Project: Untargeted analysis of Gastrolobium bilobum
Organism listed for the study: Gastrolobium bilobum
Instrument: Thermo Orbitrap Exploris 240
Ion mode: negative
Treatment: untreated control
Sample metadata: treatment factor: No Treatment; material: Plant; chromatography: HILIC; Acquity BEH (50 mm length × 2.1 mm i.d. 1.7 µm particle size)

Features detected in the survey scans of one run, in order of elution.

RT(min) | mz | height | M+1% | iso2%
3.33 | 386.8588 | 3.5e4 | - | -
3.33 | 68.9959 | 7.9e4 | - | -
3.33 | 226.8012 | 2.7e4 | - | -
3.33 | 236.8304 | 2.6e4 | - | -
3.33 | 117.0195 | 2.2e4 | - | -
3.33 | 249.9641 | 2.2e4 | - | -
3.34 | 411.8809 | 6.6e4 | - | -
3.34 | 94.0111 | 1.9e4 | - | -
3.34 | 191.8551 | 2.8e4 | - | -
3.35 | 194.9056 | 2.1e4 | - | -
3.35 | 101.9809 | 4.7e4 | - | -
3.35 | 332.9220 | 3.5e4 | - | -
3.35 | 474.8342 | 1.7e4 | - | -
3.36 | 200.9864 | 3.6e4 | - | -
3.36 | 174.0020 | 5.3e4 | - | -
3.37 | 161.8845 | 2.7e4 | - | -
3.37 | 530.8656 | 2.3e4 | - | -
3.37 | 384.9354 | 1.0e5 | - | -
3.37 | 157.8719 | 6.8e4 | - | -
3.37 | 238.8701 | 4.3e4 | - | -
3.37 | 436.8788 | 3.6e4 | - | -
3.37 | 462.8049 | 1.9e4 | - | -
3.37 | 264.9345 | 3.8e4 | - | -
3.37 | 234.8721 | 3.3e4 | - | -
3.37 | 442.8945 | 2.5e4 | - | -
3.37 | 187.8888 | 1.8e4 | - | -
3.37 | 236.8705 | 1.6e4 | - | -
3.38 | 68.9958 | 7.6e4 | - | -
3.39 | 333.9381 | 8.3e4 | - | -
3.39 | 134.0472 | 2.6e4 | - | -
3.39 | 452.9228 | 5.2e4 | - | -
3.39 | 374.9067 | 4.0e4 | - | -
3.39 | 308.9161 | 3.8e4 | - | -
3.39 | 98.9721 | 2.5e4 | - | -
3.39 | 324.9083 | 2.5e4 | - | -
3.40 | 163.9858 | 2.4e4 | - | -
3.40 | 250.8851 | 1.9e4 | - | -
3.40 | 240.8708 | 5.2e4 | - | -
3.40 | 271.1663 | 3.0e4 | - | -
3.40 | 188.8875 | 2.4e4 | - | -
3.40 | 202.0849 | 2.3e4 | - | -
3.41 | 350.9282 | 3.2e4 | - | -
3.41 | 158.8468 | 2.6e4 | - | -
3.41 | 343.8936 | 5.7e4 | - | -
3.41 | 142.9818 | 3.7e4 | - | -
3.41 | 238.9317 | 9.7e4 | - | -
3.41 | 306.9192 | 8.1e4 | - | -
3.41 | 68.9957 | 7.7e4 | - | -
3.41 | 401.9254 | 4.3e4 | - | -
3.41 | 172.9579 | 3.5e4 | - | -
3.41 | 464.8786 | 3.4e4 | - | -
3.41 | 128.8781 | 2.1e4 | - | -
3.42 | 240.9287 | 4.1e4 | - | -
3.43 | 190.8883 | 4.2e4 | - | -
3.43 | 114.9899 | 3.1e4 | - | -
3.43 | 242.8731 | 2.3e4 | - | -
3.43 | 184.8897 | 1.8e4 | - | -
3.43 | 157.0118 | 4.4e4 | - | -
3.43 | 148.9702 | 4.1e4 | - | -
3.43 | 63.9926 | 2.5e4 | - | -
3.43 | 240.0809 | 1.7e4 | - | -
3.44 | 121.9441 | 5.6e4 | - | -
3.44 | 235.9536 | 4.4e4 | - | -
3.44 | 172.8305 | 4.0e4 | - | -
3.44 | 265.9507 | 8.9e4 | - | -
3.44 | 249.9642 | 2.2e4 | - | -
3.45 | 92.9279 | 3.6e4 | - | -
3.45 | 134.0472 | 2.9e4 | - | -
3.45 | 210.9312 | 2.7e4 | - | -
3.45 | 227.0563 | 5.2e4 | - | -
3.45 | 68.0142 | 2.6e4 | - | -
3.45 | 160.8927 | 2.2e4 | - | -
3.45 | 312.1719 | 1.9e4 | - | -
3.45 | 84.9908 | 1.7e4 | - | -
3.46 | 174.9262 | 2.5e4 | - | -
3.46 | 442.8932 | 1.8e4 | - | -
3.46 | 200.9865 | 3.0e4 | - | -
3.46 | 147.9631 | 2.6e4 | - | -
3.46 | 138.0196 | 2.0e4 | - | -
3.46 | 104.9539 | 5.6e4 | - | -
3.46 | 210.9692 | 3.5e4 | - | -
3.46 | 162.8934 | 3.4e4 | - | -
3.46 | 292.9867 | 2.1e4 | - | -
3.47 | 57.9757 | 6.4e4 | - | -
3.47 | 229.0014 | 3.0e4 | - | -
3.47 | 340.8993 | 1.6e4 | - | -
3.47 | 247.9600 | 8.5e4 | - | -
3.47 | 223.9086 | 4.2e4 | - | -
3.47 | 255.9218 | 4.0e4 | - | -
3.47 | 170.9443 | 4.0e4 | - | -
3.47 | 224.8035 | 2.0e4 | - | -
3.48 | 224.9087 | 3.2e4 | - | -
3.48 | 88.0040 | 3.0e4 | - | -
3.48 | 178.9037 | 2.2e4 | - | -
3.48 | 68.9958 | 9.6e4 | - | -
3.48 | 170.8333 | 6.3e4 | - | -
3.48 | 208.9346 | 5.6e4 | - | -
3.48 | 168.8362 | 3.5e4 | - | -
3.48 | 236.8701 | 2.7e4 | - | -
3.48 | 320.8714 | 1.8e4 | - | -
3.49 | 177.9031 | 7.4e4 | - | -
3.49 | 188.8877 | 2.3e4 | - | -
3.49 | 383.1896 | 3.5e4 | - | -
3.49 | 325.9064 | 2.1e4 | - | -
3.50 | 157.9313 | 2.5e4 | - | -
3.51 | 396.8914 | 5.6e4 | - | -
3.51 | 273.8912 | 3.0e4 | - | -
3.51 | 171.9469 | 1.2e5 | - | -
3.51 | 184.9842 | 4.2e4 | - | -
3.51 | 103.9371 | 2.8e4 | - | -
3.51 | 203.9367 | 2.3e4 | - | -
3.51 | 175.9813 | 2.1e4 | - | -
3.51 | 98.9719 | 1.7e4 | - | -
3.51 | 195.9058 | 4.5e4 | - | -
3.51 | 282.9407 | 2.4e4 | - | -
3.51 | 193.0718 | 2.1e4 | - | -
3.52 | 228.9867 | 2.8e4 | - | -
3.52 | 242.8731 | 2.6e4 | - | -
3.52 | 174.9262 | 2.5e4 | - | -
3.52 | 252.9034 | 4.0e4 | - | -
3.52 | 323.9093 | 4.0e4 | - | -
3.52 | 94.9250 | 2.8e4 | - | -
3.52 | 347.8896 | 2.1e4 | - | -
3.52 | 312.1721 | 2.1e4 | - | -
3.53 | 215.8767 | 9.8e4 | - | -
3.53 | 214.8798 | 7.0e4 | - | -
3.53 | 99.9259 | 4.5e4 | - | -
3.53 | 165.8945 | 3.2e4 | - | -
3.53 | 335.8656 | 2.8e4 | - | -
3.53 | 158.9754 | 2.5e4 | - | -
3.53 | 159.8937 | 3.0e4 | - | -
3.54 | 279.9019 | 2.3e4 | - | -
3.54 | 163.9858 | 1.7e4 | - | -
3.54 | 204.9246 | 3.3e4 | - | -
3.54 | 184.9843 | 2.8e4 | - | -
3.54 | 398.8867 | 2.2e4 | - | -
3.55 | 345.8940 | 5.6e4 | - | -
3.55 | 134.0473 | 4.0e4 | - | -
3.55 | 144.9918 | 3.4e4 | - | -
3.55 | 136.8947 | 2.6e4 | - | -
3.55 | 267.8776 | 2.6e4 | - | -
3.55 | 124.9840 | 2.4e4 | - | -
3.55 | 227.0558 | 5.2e4 | - | -
3.55 | 317.8305 | 3.7e4 | - | -
3.55 | 355.1582 | 2.7e4 | - | -
3.55 | 285.9087 | 2.2e4 | - | -
3.55 | 202.0728 | 2.2e4 | - | -
3.55 | 242.1766 | 2.0e4 | - | -
3.55 | 162.9397 | 1.8e4 | - | -
3.55 | 265.1480 | 3.0e4 | - | -
3.55 | 265.8510 | 2.8e4 | - | -
3.55 | 187.8887 | 2.3e4 | - | -
3.55 | 356.1716 | 1.7e4 | - | -
3.56 | 328.9038 | 9.4e4 | - | -
3.56 | 157.9313 | 2.4e4 | - | -
3.56 | 330.8991 | 4.3e4 | - | -
3.56 | 137.8982 | 2.4e4 | - | -
3.56 | 288.9144 | 1.9e4 | - | -
3.56 | 162.9782 | 1.6e4 | - | -
3.57 | 118.9268 | 3.5e4 | - | -
3.57 | 413.8815 | 3.1e4 | - | -
3.57 | 239.8515 | 2.1e4 | - | -
3.57 | 174.8871 | 5.3e4 | - | -
3.57 | 318.8733 | 4.1e4 | - | -
3.57 | 181.8375 | 2.4e4 | - | -
3.58 | 221.8425 | 2.5e4 | - | -
3.58 | 320.8714 | 2.3e4 | - | -
3.59 | 238.8700 | 2.1e4 | - | -
3.59 | 258.8189 | 2.2e4 | - | -
3.60 | 231.9435 | 5.1e4 | - | -
3.60 | 158.9755 | 2.8e4 | - | -
3.60 | 335.8910 | 2.5e4 | - | -
3.60 | 250.8875 | 3.4e4 | - | -
3.60 | 355.1582 | 3.2e4 | - | -
3.60 | 179.8406 | 2.9e4 | - | -
3.60 | 240.0809 | 1.8e4 | - | -
3.60 | 277.7702 | 1.4e4 | - | -
3.61 | 219.8454 | 3.3e4 | - | -
3.61 | 280.8984 | 2.1e4 | - | -
3.61 | 383.1894 | 2.7e4 | - | -
3.62 | 252.8837 | 2.8e4 | - | -
3.62 | 157.9010 | 2.8e4 | - | -
3.62 | 208.8250 | 3.3e4 | - | -
3.63 | 277.1843 | 3.6e4 | - | -
3.63 | 204.9320 | 3.0e4 | - | -
3.63 | 419.8549 | 2.8e4 | - | -
3.63 | 218.8538 | 5.4e4 | - | -
3.63 | 408.8470 | 2.4e4 | - | -
3.63 | 258.8569 | 2.2e4 | - | -
3.64 | 201.8864 | 3.1e4 | - | -
3.64 | 165.8945 | 2.9e4 | - | -
3.64 | 91.0242 | 2.7e4 | - | -
3.64 | 202.9063 | 4.0e4 | - | -
3.64 | 317.9100 | 3.1e4 | - | -
3.64 | 396.8914 | 2.9e4 | - | -
3.64 | 238.9130 | 2.3e4 | - | -
3.65 | 98.9068 | 2.1e4 | - | -
3.65 | 157.9313 | 2.6e4 | - | -
3.65 | 184.8964 | 2.2e4 | - | -
3.66 | 286.8415 | 3.1e4 | - | -
